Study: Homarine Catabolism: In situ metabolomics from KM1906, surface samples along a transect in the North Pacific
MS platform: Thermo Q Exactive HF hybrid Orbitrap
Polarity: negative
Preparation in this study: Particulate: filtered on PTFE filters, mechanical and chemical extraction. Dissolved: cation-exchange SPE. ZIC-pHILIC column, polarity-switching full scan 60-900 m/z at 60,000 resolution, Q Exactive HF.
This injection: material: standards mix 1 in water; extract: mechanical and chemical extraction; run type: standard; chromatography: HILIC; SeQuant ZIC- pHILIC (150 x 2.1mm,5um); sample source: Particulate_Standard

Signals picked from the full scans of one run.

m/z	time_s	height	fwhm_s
135.970	944	6.1e4	8
406.902	944	6.0e4	7
91.021	945	3.2e5	424
311.902	945	8.0e4	11
366.927	945	6.0e4	4
270.889	946	1.1e5	32
176.895	946	7.2e4	37
294.904	946	5.1e4	11
350.860	946	3.4e5	87
297.917	946	7.9e4	19
259.921	946	7.7e4	35
196.903	947	2.7e5	77
99.925	947	1.4e5	96
428.837	947	8.4e4	56
65.013	948	2.6e5	7
108.019	948	1.3e5	17
61.017	948	1.1e5	21
65.997	948	9.8e4	25
61.036	948	5.0e4	35
100.039	948	5.0e4	13
94.029	948	4.7e4	10
192.911	949	3.0e5	86
66.008	949	1.8e5	13
123.055	949	1.3e5	9
124.051	949	1.1e5	18
166.956	949	1.0e5	27
99.019	949	6.7e4	30
202.073	949	6.0e4	11
119.024	949	4.7e4	7
151.039	950	7.0e4	62
215.009	950	5.2e4	8
72.008	951	7.7e4	7
118.926	952	1.3e5	60
293.176	953	5.8e4	9
357.884	953	5.7e4	14
498.832	953	4.7e4	10
126.904	954	8.0e4	105
274.881	955	1.8e5	77
366.927	955	5.6e4	9
299.913	955	4.8e4	6
249.977	956	1.1e5	122
187.097	956	7.0e4	24
61.002	958	1.4e5	11
63.961	958	5.0e4	21
118.941	959	6.7e4	19
96.055	960	6.1e4	13
61.027	960	5.0e4	7
225.089	960	4.6e4	8
135.970	960	4.3e4	8
338.895	960	5.8e4	27
299.913	960	4.6e4	12
98.955	961	6.0e4	13
359.880	961	5.0e4	19
406.902	961	4.8e4	8
91.980	961	4.4e4	8
198.078	962	7.6e4	12
210.991	962	5.7e4	13
112.998	962	4.9e4	8
418.848	962	4.8e4	8
311.902	963	6.3e4	16
165.018	964	2.3e5	25
146.071	964	1.1e5	16
173.082	964	9.4e4	10
133.040	964	6.1e4	8
360.888	964	4.7e4	16
131.082	965	1.3e5	23
143.070	965	4.8e4	29
72.008	967	6.7e4	19
161.092	968	2.3e5	33
209.009	968	2.3e5	12
227.057	969	7.9e4	22
366.927	969	5.5e4	12
370.869	970	8.3e4	55
100.039	970	6.3e4	23
99.044	970	4.8e4	21
160.051	971	9.1e4	24
165.040	972	5.4e4	9
406.902	972	4.4e4	8
212.019	973	1.2e5	11
74.024	973	7.4e4	15
146.024	973	6.7e4	49
201.077	973	6.0e4	10
212.236	974	8.1e4	21
172.062	974	6.2e4	11
184.062	974	4.5e4	13
276.932	974	1.3e5	109
197.957	974	6.4e4	23
112.998	974	5.0e4	5
61.001	975	2.9e5	10
133.040	975	7.4e4	7
166.061	975	6.1e4	7
184.985	976	5.3e4	15
311.902	978	7.0e4	7
128.034	978	4.9e4	10
143.107	979	3.0e5	660
103.002	979	5.7e4	9
65.997	980	1.3e5	27
111.055	981	1.2e5	22
173.082	981	6.7e4	15
428.837	981	6.2e4	10
72.008	981	5.0e4	16
61.017	982	1.0e5	12
114.935	982	1.0e5	150
215.009	983	5.7e4	8
124.050	984	1.2e5	31
97.040	984	1.2e5	9
160.051	984	8.7e4	7
119.024	984	8.4e4	12
187.097	984	7.1e4	21
96.055	984	6.6e4	7
112.936	985	1.8e5	24
105.935	985	8.4e4	31
440.873	985	4.4e4	6
141.000	986	2.1e5	55
212.017	986	1.2e5	70
158.016	986	8.4e4	10
235.121	986	5.8e4	23
242.176	986	5.4e4	15
123.969	986	4.6e4	7
259.921	987	9.8e4	24
199.007	987	8.9e4	219
201.078	987	7.1e4	8
61.001	988	2.6e5	7
227.057	988	9.3e4	7
184.967	988	6.9e4	15
366.927	988	6.0e4	10
311.902	988	5.9e4	6
98.955	988	5.4e4	15
87.019	988	4.5e4	10
297.917	988	7.4e4	62
164.951	988	6.5e4	7
99.044	988	5.4e4	12
143.070	989	7.3e4	13
151.039	989	6.8e4	12
112.998	989	5.9e4	8
135.035	989	5.4e4	45
157.051	990	2.1e5	6
96.984	990	1.7e5	48
172.062	990	1.2e5	17
173.046	990	9.5e4	47
119.024	990	8.3e4	11
183.067	990	5.8e4	16
171.067	991	2.4e5	11
93.008	991	1.7e5	12
149.046	991	1.4e5	11
202.073	991	1.4e5	13
138.066	991	1.3e5	8
152.046	991	1.1e5	13
198.078	991	1.1e5	17
164.046	991	1.0e5	14
140.046	991	1.0e5	7
190.073	991	9.9e4	38
227.037	991	9.5e4	11
173.082	991	9.2e4	16
146.035	991	8.9e4	5
127.050	991	8.1e4	6
128.034	991	6.8e4	5
100.039	991	6.5e4	12
166.061	991	6.0e4	14
93.016	991	5.1e4	7
215.082	991	5.0e4	7
359.880	992	5.9e4	16
110.939	993	1.3e5	26
144.974	994	7.9e4	27
84.019	994	6.1e4	13
108.055	994	5.7e4	8
141.000	995	2.2e5	17
352.857	995	5.5e4	8
215.009	995	5.4e4	12
61.017	996	1.2e5	7
294.904	997	6.8e4	17
357.884	997	5.0e4	16
92.024	998	3.7e5	6
148.051	998	3.4e5	8
122.035	998	3.2e5	5
131.035	998	3.1e5	5
105.045	998	2.8e5	4
82.040	998	2.2e5	9
162.066	998	2.1e5	5
186.078	998	1.8e5	7
121.040	998	1.7e5	6
125.035	998	1.4e5	9
144.056	998	1.2e5	19
146.071	998	1.1e5	12
133.040	998	9.6e4	18
113.034	998	8.1e4	11
135.055	998	7.4e4	4
161.082	998	5.3e4	7
396.969	998	4.8e4	13
112.039	998	4.5e4	8
66.008	999	2.5e5	7
160.051	999	8.6e4	8
94.029	999	7.7e4	28
440.873	999	6.0e4	5
140.977	999	4.8e4	7
61.115	1000	1.6e5	22
340.930	1000	8.3e4	24
192.023	1000	6.0e4	11
197.957	1000	4.9e4	14
498.833	1000	4.9e4	10
191.056	1001	5.2e4	7
61.001	1002	2.3e5	8
358.881	1002	2.1e5	141
166.974	1002	4.6e4	12
370.869	1002	7.4e4	8
121.051	1003	3.6e5	4
92.049	1003	2.3e5	123
86.024	1003	1.8e5	19
212.133	1003	1.1e5	27
311.902	1004	8.9e4	53
360.888	1004	5.0e4	11
173.008	1005	6.2e4	10
164.951	1005	5.2e4	6
138.986	1006	4.9e4	13
61.017	1007	1.4e5	6
215.082	1007	6.0e4	18
338.895	1008	6.6e4	28
312.899	1008	6.1e4	7
122.035	1009	1.8e5	4
152.985	1009	1.1e5	26
210.972	1009	7.5e4	45
270.889	1009	7.0e4	5
235.121	1009	6.3e4	8
102.055	1009	5.1e4	18
189.077	1010	1.7e5	7
212.235	1010	9.0e4	24
112.984	1010	6.9e4	63
108.055	1010	6.7e4	12
134.035	1011	3.6e5	5
131.035	1011	3.1e5	6
66.008	1011	3.1e5	5
123.055	1011	2.9e5	5
82.029	1011	2.9e5	5
150.066	1011	2.9e5	5
105.045	1011	2.8e5	5
159.067	1011	2.7e5	5
82.040	1011	2.5e5	5
133.051	1011	2.5e5	5
171.067	1011	2.5e5	8
118.040	1011	2.4e5	6
108.019	1011	2.4e5	5
157.051	1011	2.3e5	5
81.045	1011	2.1e5	7
95.024	1011	2.0e5	5
107.024	1011	2.0e5	8
65.997	1011	2.0e5	7
125.035	1011	2.0e5	5
110.035	1011	2.0e5	7
175.062	1011	1.9e5	6
186.078	1011	1.9e5	5
111.055	1011	1.9e5	4
138.066	1011	1.7e5	5
93.008	1011	1.7e5	6
177.077	1011	1.6e5	7
173.082	1011	1.4e5	5
137.035	1011	1.4e5	7
187.062	1011	1.3e5	9
160.051	1011	1.2e5	7
114.018	1011	1.2e5	23
99.019	1011	1.2e5	12
116.024	1011	1.2e5	3
161.045	1011	1.2e5	5
172.062	1011	1.2e5	10
146.071	1011	9.7e4	17
191.056	1011	8.2e4	10
146.035	1011	8.2e4	20
152.046	1011	7.6e4	5
165.077	1011	7.1e4	5
100.039	1011	6.8e4	17
120.019	1011	6.1e4	5
300.904	1011	6.0e4	10
138.030	1011	5.2e4	5
203.056	1011	4.8e4	7
165.040	1011	4.7e4	8
200.094	1012	4.7e4	12
61.036	1013	5.4e4	16
98.955	1013	4.7e4	6
215.009	1015	6.1e4	10
257.925	1016	1.1e5	31
293.891	1016	6.7e4	26
126.904	1016	6.5e4	28
112.998	1016	5.4e4	13
67.029	1018	5.5e4	13
113.034	1018	5.2e4	6
440.872	1018	5.2e4	22
216.089	1018	5.2e4	13
360.888	1019	6.0e4	8
418.848	1019	4.9e4	8
320.896	1020	1.4e5	69
215.082	1020	4.6e4	11
518.849	1021	5.4e4	8
63.961	1021	5.4e4	7
227.201	1022	6.3e4	39
270.889	1022	5.0e4	14
122.966	1023	2.1e5	98
144.974	1023	7.4e4	31
187.097	1023	5.9e4	12
173.008	1023	5.6e4	20
227.036	1024	9.2e4	45
159.011	1024	5.3e4	7
128.034	1024	4.7e4	13
61.017	1025	8.9e4	5
359.880	1026	5.6e4	13
184.967	1026	4.7e4	7
103.002	1026	4.6e4	5
114.019	1027	7.8e4	19
96.056	1027	6.4e4	22
127.050	1027	5.7e4	11
166.061	1027	4.5e4	8
340.931	1028	6.5e4	18
396.970	1029	6.7e4	24
220.936	1030	8.1e4	79
338.895	1030	6.8e4	15
143.070	1030	6.0e4	20
216.921	1030	5.3e4	7
184.985	1030	5.0e4	13
94.029	1030	4.8e4	13
370.869	1031	9.0e4	36
293.176	1031	4.4e4	22
227.057	1032	8.4e4	63
98.955	1032	4.4e4	7
61.017	1033	2.2e5	5
66.008	1033	1.5e5	12
149.046	1033	8.8e4	13
212.236	1033	8.1e4	8
102.055	1033	6.5e4	7
113.034	1033	6.1e4	10
72.008	1033	5.5e4	6
174.961	1034	9.1e4	21
184.967	1034	5.6e4	18
141.000	1035	2.0e5	39
122.035	1035	1.8e5	5
152.046	1035	6.4e4	13
496.824	1035	5.3e4	8
184.937	1037	2.2e5	96
190.073	1037	5.0e4	6
294.904	1037	4.8e4	13
310.902	1038	3.1e5	191
122.035	1038	1.4e5	12
133.040	1038	8.1e4	8
100.039	1038	6.1e4	5
165.040	1038	5.8e4	11
222.915	1038	4.5e4	10
131.035	1039	2.4e5	4
204.913	1039	6.3e4	8
63.961	1039	5.2e4	8
201.078	1039	5.1e4	8
127.075	1039	4.9e4	16
138.986	1039	4.8e4	8
151.039	1040	5.6e4	24
186.933	1041	9.3e4	47
146.024	1041	8.2e4	38
340.930	1041	6.7e4	13
101.060	1042	3.0e5	291
211.912	1042	1.1e5	16
259.921	1042	6.9e4	32
105.935	1043	7.1e4	25
128.034	1043	4.6e4	8
140.977	1044	5.6e4	8
143.070	1045	6.4e4	17
227.202	1045	5.1e4	7
123.974	1045	4.9e4	11
297.917	1045	6.2e4	9
126.904	1045	6.0e4	10
162.955	1048	3.3e5	22
474.843	1048	1.8e5	35
141.937	1048	7.7e4	19
100.039	1048	5.6e4	12
215.082	1048	4.8e4	7
121.051	1049	3.2e5	6
66.008	1049	2.2e5	21
111.936	1049	1.3e5	22
440.872	1049	6.4e4	30
72.992	1049	5.9e4	7
148.051	1050	3.6e5	4
120.056	1050	2.9e5	6
131.035	1050	2.9e5	5
157.051	1050	2.1e5	5
124.050	1050	2.1e5	6
175.062	1050	2.0e5	5
171.067	1050	2.0e5	6
186.078	1050	1.8e5	3
348.903	1050	1.4e5	20
157.011	1050	1.1e5	20
274.881	1050	7.9e4	17
560.795	1050	7.6e4	18
185.082	1050	6.2e4	7
109.941	1051	3.5e5	31
95.975	1051	1.7e5	34
322.848	1051	1.2e5	16
61.017	1051	9.1e4	6
112.936	1051	6.2e4	13
394.974	1052	3.0e5	20
61.017	1052	2.6e5	17
270.925	1052	2.4e5	16
271.865	1052	1.7e5	10
212.235	1052	1.2e5	7
434.839	1052	1.1e5	17
227.038	1052	1.0e5	47
138.940	1052	9.5e4	27
